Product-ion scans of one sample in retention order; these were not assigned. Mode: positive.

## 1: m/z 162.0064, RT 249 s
75.026; I=71
99.945; I=49
101.950; I=91
103.947; I=100
105.030; I=64
110.044; I=54
117.981; I=57
121.970; I=54
127.978; I=87
128.047; I=28
132.925; I=36
135.001; I=83
137.981; I=75
139.034; I=77
139.983; I=94
142.953; I=61
143.105; I=38
143.998; I=75
149.057; I=83
150.052; I=81
151.066; I=88
160.070; I=81

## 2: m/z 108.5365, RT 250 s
97.028; I=100
99.931; I=56
99.966; I=28

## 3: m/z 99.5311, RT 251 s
79.021; I=73
87.002; I=72
88.024; I=75
90.949; I=55
97.027; I=100

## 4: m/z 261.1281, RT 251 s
110.974; I=53
140.999; I=92
143.994; I=92
145.010; I=78
160.986; I=86
162.004; I=91
178.993; I=64
187.059; I=59
190.123; I=56
199.168; I=81
212.869; I=53
213.964; I=59
217.005; I=87
221.004; I=52
221.909; I=62
225.958; I=61
226.979; I=47
227.038; I=83
238.031; I=77
238.943; I=100
240.035; I=75
245.079; I=87
258.901; I=37

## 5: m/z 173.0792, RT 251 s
87.046; I=32
97.949; I=31
97.988; I=19
114.087; I=61
122.021; I=32
126.979; I=45
128.985; I=26
131.932; I=29
132.006; I=27
140.949; I=29
142.998; I=25
150.010; I=30
151.071; I=29
154.057; I=26
154.999; I=30
167.957; I=24
173.079; I=100

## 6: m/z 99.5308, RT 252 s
79.016; I=52
83.012; I=14
87.005; I=30
87.910; I=12
88.022; I=100
88.055; I=7
90.948; I=58
97.032; I=76
97.091; I=17

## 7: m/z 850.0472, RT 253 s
246.932; I=32
254.109; I=33
297.934; I=41
342.945; I=28
358.760; I=33
360.944; I=56
379.144; I=34
388.872; I=28
392.137; I=46
395.048; I=30
395.775; I=46
404.081; I=29
418.165; I=31
422.993; I=28
454.937; I=36
462.833; I=29
491.102; I=31
519.356; I=31
529.417; I=37
541.859; I=46
548.074; I=30
548.879; I=35
579.904; I=49
614.641; I=34
621.879; I=57
655.974; I=31
667.949; I=48
670.999; I=36
696.000; I=29
699.745; I=30
724.537; I=42
738.961; I=28
743.833; I=34
807.993; I=100
809.006; I=47
809.978; I=38

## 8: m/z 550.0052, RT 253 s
115.975; I=75
117.955; I=45
124.039; I=48
133.968; I=55
225.845; I=44
228.912; I=50
247.932; I=46
311.938; I=54
312.051; I=48
320.921; I=60
321.941; I=68
337.105; I=61
370.847; I=56
395.486; I=50
395.898; I=47
404.073; I=53
414.470; I=62
431.008; I=52
452.900; I=44
454.937; I=55
474.142; I=44
480.497; I=71
485.141; I=62
492.654; I=50
508.982; I=48
509.059; I=48
510.023; I=50
510.508; I=48
519.013; I=60
519.501; I=62
526.998; I=83
538.500; I=100
539.746; I=44
541.008; I=51
541.966; I=43
547.529; I=64

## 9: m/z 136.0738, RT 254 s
88.023; I=28
113.971; I=16
118.063; I=17
124.036; I=26
136.073; I=100

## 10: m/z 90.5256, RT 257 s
79.017; I=30
84.881; I=8
87.008; I=12
87.038; I=13
87.966; I=11
88.022; I=100

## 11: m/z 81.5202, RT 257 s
79.017; I=100
79.521; I=33
80.014; I=81

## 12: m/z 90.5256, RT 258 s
79.016; I=26
81.524; I=4
88.024; I=100
88.977; I=4

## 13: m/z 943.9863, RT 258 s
157.098; I=79
203.115; I=69
219.134; I=79
254.097; I=56
256.097; I=62
295.150; I=56
296.114; I=75
317.026; I=90
338.128; I=72
345.912; I=75
384.980; I=100
464.015; I=94
480.955; I=71
495.469; I=81
518.907; I=75
519.736; I=59
602.507; I=66
608.859; I=75
629.303; I=51
630.890; I=90
638.870; I=96
662.738; I=78
684.638; I=62
684.852; I=50
713.188; I=84
744.316; I=85
792.249; I=53
835.551; I=59
841.112; I=72
849.105; I=51
879.681; I=54
903.313; I=59
905.316; I=57
920.942; I=54
922.035; I=69
942.382; I=62

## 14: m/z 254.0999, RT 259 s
75.928; I=4
87.047; I=35
96.089; I=43
97.996; I=36
99.984; I=40
105.030; I=31
111.041; I=4
113.962; I=24
122.914; I=44
153.904; I=64
158.021; I=46
169.989; I=24
172.098; I=100
172.204; I=10
173.095; I=26
176.035; I=19
184.990; I=12
188.051; I=41
195.017; I=33
197.111; I=45
212.009; I=48
212.084; I=36
221.069; I=20
230.920; I=8
231.019; I=35
232.018; I=15
237.133; I=39
239.152; I=42
252.113; I=36
254.101; I=44

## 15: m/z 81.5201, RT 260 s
77.056; I=100

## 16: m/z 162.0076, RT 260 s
84.962; I=44
97.988; I=44
102.002; I=39
105.030; I=100
105.047; I=35
108.952; I=40
111.029; I=66
111.980; I=25
118.946; I=55
127.996; I=24
128.050; I=54
132.974; I=61
137.060; I=83
137.985; I=54
138.037; I=75
139.988; I=70
143.998; I=97
144.995; I=44
149.976; I=24
151.066; I=39
154.015; I=58
160.077; I=68

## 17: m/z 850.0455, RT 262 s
186.924; I=26
233.082; I=30
236.148; I=26
238.961; I=52
270.887; I=21
287.997; I=23
302.944; I=29
305.167; I=23
308.021; I=21
346.063; I=26
363.184; I=18
369.000; I=28
413.257; I=23
469.323; I=21
481.993; I=27
501.199; I=21
517.156; I=26
524.916; I=22
535.174; I=23
543.981; I=22
564.906; I=19
566.618; I=23
579.866; I=24
621.279; I=30
632.279; I=23
646.158; I=23
655.979; I=27
675.977; I=21
676.987; I=19
704.898; I=23
724.302; I=25
753.604; I=31
807.998; I=100
808.233; I=19
846.645; I=24
850.036; I=24

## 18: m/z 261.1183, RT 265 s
87.093; I=90
114.087; I=47
123.044; I=71
143.997; I=100
159.045; I=30
162.018; I=37
179.987; I=60
180.949; I=33
184.993; I=40
187.111; I=58
194.097; I=53
197.055; I=93
198.949; I=60
199.169; I=63
200.934; I=76
202.085; I=48
203.035; I=49
209.063; I=71
212.058; I=81
219.005; I=30
220.142; I=45
222.879; I=39
235.007; I=19
242.017; I=59
243.135; I=66
245.148; I=45
254.769; I=37
258.016; I=47
259.123; I=48

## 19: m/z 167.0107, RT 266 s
82.978; I=27
84.960; I=66
85.965; I=42
97.989; I=23
105.033; I=33
124.084; I=41
125.959; I=31
125.990; I=51
126.006; I=33
139.074; I=41
143.995; I=100
146.065; I=26
149.072; I=32
151.037; I=42
162.006; I=26
163.029; I=33
165.069; I=26

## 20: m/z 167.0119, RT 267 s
84.960; I=100
87.047; I=16
105.031; I=12
105.053; I=31
120.980; I=21
124.081; I=27
125.908; I=19
125.986; I=82
126.994; I=27
130.957; I=19
143.998; I=42
144.173; I=9
145.000; I=25
145.019; I=19
147.042; I=23
147.064; I=27
149.018; I=23
149.079; I=21
150.064; I=21
156.003; I=33
162.005; I=18
163.029; I=25

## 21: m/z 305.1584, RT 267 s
105.031; I=29
143.119; I=38
143.998; I=35
145.096; I=33
160.029; I=30
172.074; I=32
185.172; I=4
202.020; I=37
214.110; I=28
220.900; I=29
223.880; I=19
224.050; I=32
227.066; I=28
238.077; I=18
246.073; I=25
247.069; I=30
247.091; I=19
265.139; I=25
284.181; I=3
286.838; I=28
294.915; I=30
301.072; I=20
303.145; I=19
305.157; I=100

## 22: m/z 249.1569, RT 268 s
91.111; I=47
102.089; I=38
136.073; I=100
144.990; I=33
165.114; I=31
172.096; I=42
178.983; I=28
189.006; I=23
195.023; I=36
207.059; I=35
214.063; I=15
221.051; I=42
227.935; I=27

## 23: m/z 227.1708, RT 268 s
105.035; I=35
109.104; I=49
114.089; I=55
130.082; I=29
149.059; I=74
162.007; I=52
163.110; I=45
167.957; I=48
180.083; I=80
186.953; I=64
193.159; I=67
203.986; I=14
207.084; I=54
211.089; I=36
211.173; I=100
221.036; I=57

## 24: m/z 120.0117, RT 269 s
78.986; I=22
79.020; I=34
88.023; I=35
97.026; I=29
97.986; I=23
106.031; I=33
120.010; I=100

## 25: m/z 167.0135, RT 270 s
84.960; I=100
105.032; I=24
116.970; I=20
120.984; I=23
124.089; I=42
125.070; I=25
125.988; I=70
126.024; I=5
143.995; I=62
145.020; I=19
149.957; I=24
150.049; I=39
154.035; I=36
162.011; I=35
162.021; I=22
162.029; I=24

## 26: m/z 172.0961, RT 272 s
74.954; I=42
84.881; I=31
84.912; I=28
87.039; I=7
93.074; I=54
96.079; I=37
114.094; I=35
127.008; I=49
127.975; I=17
130.003; I=28
131.983; I=53
132.003; I=57
133.058; I=78
143.992; I=33
149.937; I=51
150.015; I=100
152.934; I=33

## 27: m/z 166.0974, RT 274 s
84.959; I=47
88.081; I=24
105.035; I=29
107.057; I=22
108.080; I=18
124.085; I=54
125.987; I=100
127.951; I=16
129.030; I=7
139.008; I=27
143.036; I=25
143.996; I=82
145.026; I=26
148.088; I=30
149.021; I=25
151.103; I=22
156.018; I=23
162.007; I=21
163.031; I=30
166.096; I=99

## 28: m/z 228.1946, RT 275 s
95.083; I=82
109.103; I=60
114.092; I=34
114.970; I=43
119.087; I=34
140.996; I=32
144.003; I=29
147.119; I=39
149.062; I=100
156.048; I=25
160.100; I=31
161.025; I=42
166.107; I=47
169.008; I=20
170.007; I=31
175.155; I=28
183.145; I=43
185.984; I=73
186.956; I=30
187.011; I=36
188.971; I=40
189.012; I=31
193.157; I=74
195.134; I=7
197.949; I=20
204.012; I=32
206.024; I=47
206.976; I=26
209.158; I=44
210.971; I=34
211.173; I=11
211.980; I=39
212.067; I=27
213.953; I=18
228.193; I=51

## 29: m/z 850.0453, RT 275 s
173.077; I=21
215.088; I=25
227.929; I=19
232.933; I=21
248.918; I=28
281.863; I=24
362.089; I=24
373.059; I=22
386.171; I=22
391.928; I=28
441.953; I=23
445.723; I=21
449.947; I=20
457.107; I=19
491.260; I=26
530.900; I=31
538.039; I=23
601.917; I=23
637.745; I=26
653.339; I=19
655.831; I=20
655.999; I=19
664.864; I=23
694.003; I=27
704.866; I=26
749.941; I=48
760.902; I=31
774.868; I=31
788.537; I=19
790.884; I=27
790.962; I=23
807.993; I=100
809.001; I=26
810.699; I=31
825.010; I=21
850.051; I=21

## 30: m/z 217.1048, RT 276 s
84.958; I=13
98.989; I=12
105.032; I=11
126.972; I=11
129.048; I=13
133.924; I=11
139.034; I=11
141.022; I=13
151.979; I=7
156.040; I=10
156.174; I=11
157.896; I=14
158.121; I=10
160.921; I=12
160.991; I=10
165.066; I=6
169.986; I=10
173.933; I=11
174.185; I=10
174.991; I=8
176.951; I=11
179.007; I=13
193.001; I=10
193.994; I=7
194.041; I=11
194.199; I=11
195.056; I=10
195.971; I=10
198.005; I=9
203.053; I=14
215.030; I=8
217.106; I=100

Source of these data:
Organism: Homo sapiens
Acquired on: maXis (Bruker Daltonics maXis series)
Preparation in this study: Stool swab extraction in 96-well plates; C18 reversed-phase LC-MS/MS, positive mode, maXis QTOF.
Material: human stool
Study: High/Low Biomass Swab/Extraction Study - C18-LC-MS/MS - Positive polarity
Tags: HighBiomass, LowBiomass
